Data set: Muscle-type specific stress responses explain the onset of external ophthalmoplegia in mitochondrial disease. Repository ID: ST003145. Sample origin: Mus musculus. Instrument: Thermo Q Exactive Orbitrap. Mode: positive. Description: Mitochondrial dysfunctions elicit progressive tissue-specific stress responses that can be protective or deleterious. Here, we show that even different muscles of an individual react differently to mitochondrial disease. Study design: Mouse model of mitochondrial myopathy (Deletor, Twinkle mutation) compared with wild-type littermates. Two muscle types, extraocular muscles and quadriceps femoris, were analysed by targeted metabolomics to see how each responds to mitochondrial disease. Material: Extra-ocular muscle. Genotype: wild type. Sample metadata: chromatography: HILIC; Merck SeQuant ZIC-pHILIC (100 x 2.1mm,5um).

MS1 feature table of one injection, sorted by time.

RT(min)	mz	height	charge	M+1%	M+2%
2.31	339.289	5.6e5	-	-	-
2.31	386.326	5.6e5	-	-	-
2.31	337.237	5.4e5	-	-	-
2.31	367.132	5.0e5	-	-	-
2.31	342.228	4.0e5	-	-	-
2.31	364.248	3.6e5	-	-	-
2.31	498.320	3.4e5	-	-	-
2.31	322.274	3.2e5	-	-	-
2.33	391.315	2.1e6	-	-	-
2.33	293.211	1.4e6	-	-	-
2.33	357.300	1.3e6	-	-	-
2.33	647.645	1.3e6	1	46	-
2.33	269.211	1.1e6	-	-	-
2.33	270.243	1.0e6	-	-	-
2.33	328.285	1.0e6	-	-	-
2.33	213.185	9.9e5	-	-	-
2.33	332.279	9.5e5	-	-	-
2.33	402.173	9.4e5	-	-	-
2.33	308.280	7.9e5	-	-	-
2.33	394.353	7.2e5	-	-	-
2.33	342.264	7.1e5	-	-	-
2.33	356.211	7.0e5	-	-	-
2.33	326.305	7.0e5	-	-	-
2.33	438.379	7.0e5	-	-	-
2.33	343.248	7.0e5	-	-	-
2.33	341.232	6.9e5	-	-	-
2.33	273.225	6.7e5	-	-	-
2.33	593.598	6.6e5	-	-	-
2.33	297.279	6.6e5	-	-	-
2.33	325.139	6.5e5	-	-	-
2.33	671.585	5.5e5	-	-	-
2.33	460.327	5.5e5	-	-	-
2.33	339.217	5.3e5	-	-	-
2.33	297.206	5.3e5	-	-	-
2.33	355.218	5.3e5	-	-	-
2.33	304.248	5.2e5	-	-	-
2.33	380.337	5.0e5	-	-	-
2.33	321.242	5.0e5	-	-	-
2.33	367.228	4.9e5	-	-	-
2.33	689.551	4.9e5	-	-	-
2.33	340.212	4.9e5	-	-	-
2.33	344.222	4.5e5	-	-	-
2.33	404.207	4.5e5	-	-	-
2.33	57.069	4.3e5	-	-	-
2.33	307.190	4.2e5	-	-	-
2.33	342.300	4.2e5	-	-	-
2.33	327.337	4.0e5	-	-	-
2.33	638.329	4.0e5	-	-	-
2.33	451.382	3.5e5	-	-	-
2.33	335.295	3.3e5	-	-	-
2.35	322.238	2.1e6	-	-	-
2.35	316.240	2.1e6	1	17	44
2.35	270.083	2.1e6	-	-	-
2.35	424.218	2.1e6	-	-	-
2.35	337.329	1.7e6	-	-	-
2.35	369.243	1.7e6	1	21	65
2.35	485.359	1.4e6	-	-	-
2.35	308.295	1.4e6	-	-	-
2.35	354.249	1.3e6	1	30	-
2.35	345.264	1.3e6	-	-	-
2.35	283.263	1.2e6	-	-	-
2.35	267.195	1.1e6	-	-	-
2.35	255.196	1.1e6	-	-	-
2.35	362.291	1.1e6	-	-	-
2.35	253.216	1.1e6	-	-	-
2.35	241.216	1.1e6	-	-	-
2.35	331.205	1.1e6	-	-	-
2.35	283.227	1.1e6	-	-	-
2.35	302.269	1.0e6	-	-	-
2.35	359.316	1.0e6	-	-	-
2.35	346.259	9.6e5	-	-	-
2.35	524.299	9.5e5	-	-	-
2.35	261.221	9.3e5	-	-	-
2.35	245.226	8.9e5	-	-	-
2.35	219.174	8.4e5	-	-	-
2.35	328.248	8.1e5	-	-	-
2.35	251.200	7.8e5	-	-	-
2.35	284.295	7.4e5	-	-	-
2.35	282.272	7.2e5	-	-	-
2.35	281.211	6.2e5	-	-	-
2.35	318.228	6.1e5	-	-	-
2.35	269.248	5.9e5	-	-	-
2.35	259.246	5.7e5	-	-	-
2.35	366.300	5.3e5	-	-	-
2.35	404.228	5.2e5	-	-	-
2.35	310.246	5.1e5	-	-	-
2.35	265.216	5.1e5	-	-	-
2.35	445.316	4.7e5	-	-	-
2.35	414.285	4.7e5	-	-	-
2.35	95.085	4.6e5	-	-	-
2.35	562.539	4.5e5	-	-	-
2.35	320.222	4.4e5	-	-	-
2.35	326.269	4.4e5	-	-	-
2.35	292.285	4.4e5	-	-	-
2.35	345.283	4.3e5	-	-	-
2.35	347.299	4.3e5	-	-	-
2.35	390.249	4.2e5	-	-	-
2.35	382.244	4.2e5	-	-	-
2.35	423.274	4.1e5	-	-	-
2.35	259.191	4.0e5	-	-	-
2.35	319.300	3.9e5	-	-	-
2.35	437.265	3.7e5	-	-	-
2.35	318.264	3.6e5	-	-	-
2.35	330.228	3.5e5	-	-	-
2.37	372.347	1.6e6	1	24	-
2.37	279.159	1.3e6	-	-	-
2.37	462.343	1.1e6	-	-	-
2.37	591.582	1.0e6	-	-	-
2.37	338.217	1.0e6	-	-	-
2.37	308.222	9.2e5	-	-	-
2.37	370.259	8.9e5	-	-	-
2.37	306.191	8.2e5	-	-	-
2.37	288.217	7.0e5	-	-	-
2.37	229.180	5.9e5	-	-	-
2.37	281.175	5.6e5	-	-	-
2.37	293.248	5.5e5	-	-	-
2.37	267.232	5.5e5	-	-	-
2.37	175.148	5.5e5	-	-	-
2.37	300.253	5.4e5	-	-	-
2.37	346.158	5.4e5	-	-	-
2.37	427.304	5.4e5	-	-	-
2.37	327.008	5.2e5	-	-	-
2.37	336.217	4.2e5	-	-	-
2.37	306.300	4.2e5	-	-	-
2.37	404.264	4.1e5	-	-	-
2.37	55.054	3.6e5	-	-	-
2.37	287.185	3.4e5	-	-	-
2.39	306.220	1.5e6	-	-	-
2.39	348.202	1.3e6	-	-	-
2.39	312.253	1.2e6	-	-	-
2.39	384.296	1.0e6	-	-	-
2.39	268.227	9.2e5	-	-	-
2.39	446.348	8.6e5	-	-	-
2.39	338.334	8.6e5	-	-	-
2.39	356.372	8.4e5	-	-	-
2.39	320.207	8.1e5	-	-	-
2.39	537.536	7.5e5	-	-	-
2.39	255.232	7.3e5	-	-	-
2.39	225.185	6.4e5	-	-	-
2.39	305.211	5.9e5	-	-	-
2.39	374.254	5.8e5	-	-	-
2.39	253.143	5.7e5	-	-	-
2.39	350.306	5.7e5	-	-	-
2.39	214.152	5.3e5	-	-	-
2.39	257.211	4.9e5	-	-	-
2.39	324.202	4.0e5	-	-	-
2.39	147.117	3.7e5	-	-	-
2.39	331.248	3.7e5	-	-	-
2.39	350.182	3.5e5	-	-	-
2.41	276.181	2.0e6	-	-	-
2.41	241.143	1.8e6	-	-	-
2.41	286.238	1.4e6	-	-	-
2.41	272.186	1.4e6	-	-	-
2.41	255.159	1.2e6	-	-	-
2.41	272.258	1.1e6	-	-	-
2.41	259.154	1.1e6	-	-	-
2.41	561.535	1.1e6	-	-	-
2.41	348.229	1.0e6	-	-	-
2.41	239.164	9.3e5	-	-	-
2.41	280.176	9.1e5	-	-	-
2.41	297.290	8.8e5	-	-	-
2.41	360.238	8.3e5	-	-	-
2.41	384.207	8.2e5	-	-	-
2.41	306.243	7.2e5	-	-	-
2.41	283.191	7.1e5	-	-	-
2.41	265.252	6.9e5	-	-	-
2.41	299.222	6.6e5	-	-	-
2.41	392.337	6.5e5	-	-	-
2.41	346.214	5.8e5	-	-	-
2.41	277.165	5.4e5	-	-	-
2.41	57.070	5.2e5	-	-	-
2.41	486.362	4.6e5	-	-	-
2.41	179.143	4.4e5	-	-	-
2.41	284.186	4.3e5	-	-	-
2.41	254.212	4.3e5	-	-	-
2.43	345.154	2.0e6	-	-	-
2.43	279.180	1.8e6	-	-	-
2.43	195.138	1.8e6	-	-	-
2.43	227.128	1.8e6	-	-	-
2.43	241.180	1.6e6	-	-	-
2.43	299.306	1.5e6	-	-	-
2.43	350.245	1.4e6	-	-	-
2.43	292.227	1.3e6	-	-	-
2.43	227.201	1.3e6	-	-	-
2.43	318.191	1.3e6	-	-	-
2.43	233.138	1.2e6	-	-	-
2.43	272.222	1.2e6	-	-	-
2.43	243.159	1.1e6	-	-	-
2.43	258.170	1.1e6	-	-	-
2.43	252.232	1.1e6	-	-	-
2.43	273.170	1.1e6	-	-	-
2.43	404.170	1.1e6	-	-	-
2.43	257.175	9.2e5	-	-	-
2.43	223.169	8.9e5	-	-	-
2.43	310.238	7.8e5	-	-	-
2.43	244.154	7.6e5	-	-	-
2.43	276.217	7.4e5	-	-	-
2.43	306.207	7.2e5	-	-	-
2.43	502.293	7.1e5	-	-	-
2.43	269.175	7.0e5	-	-	-
